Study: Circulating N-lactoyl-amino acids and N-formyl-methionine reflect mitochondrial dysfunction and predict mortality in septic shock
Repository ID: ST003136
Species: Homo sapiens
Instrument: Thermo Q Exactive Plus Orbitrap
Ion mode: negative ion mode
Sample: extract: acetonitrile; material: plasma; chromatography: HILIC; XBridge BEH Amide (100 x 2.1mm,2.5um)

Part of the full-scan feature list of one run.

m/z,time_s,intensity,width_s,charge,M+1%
146.046,380,1.0e6,6,1,6
671.078,380,9.3e5,4,1,44
132.030,380,6.9e5,7,-,-
166.015,380,6.0e5,4,-,-
261.073,380,5.6e5,5,-,-
203.068,380,4.3e5,5,-,-
185.057,380,4.0e5,5,-,-
355.089,380,3.3e5,6,-,-
157.523,380,3.0e5,5,-,-
395.056,380,3.0e5,6,-,-
515.099,380,2.9e5,5,-,-
166.984,380,2.9e5,8,-,-
351.009,380,2.7e5,5,-,-
190.036,380,2.7e5,5,-,-
122.025,380,2.7e5,6,-,-
247.094,380,2.2e5,4,-,-
201.026,380,1.9e5,6,-,-
71.014,380,1.9e5,17,-,-
286.105,380,1.7e5,6,-,-
78.265,380,1.6e5,5,-,-
240.001,380,1.5e5,5,-,-
293.176,380,1.4e5,5,-,-
160.061,380,9.3e4,5,-,-
431.023,381,3.1e5,5,-,-
163.025,381,2.8e5,14,-,-
115.004,381,2.3e5,6,-,-
470.152,381,1.2e5,6,-,-
102.056,381,1.2e5,6,-,-
376.119,381,1.1e5,5,-,-
299.136,381,1.1e5,11,-,-
227.087,381,7.8e4,18,-,-
391.002,381,7.5e4,5,-,-
116.035,381,7.3e4,22,-,-
225.050,381,6.7e4,6,-,-
174.041,381,6.6e4,6,-,-
187.025,381,6.6e4,5,-,-
178.072,381,6.5e4,10,-,-
156.991,382,1.1e6,18,1,5
101.061,382,1.1e6,23,-,-
155.046,382,2.0e5,13,-,-
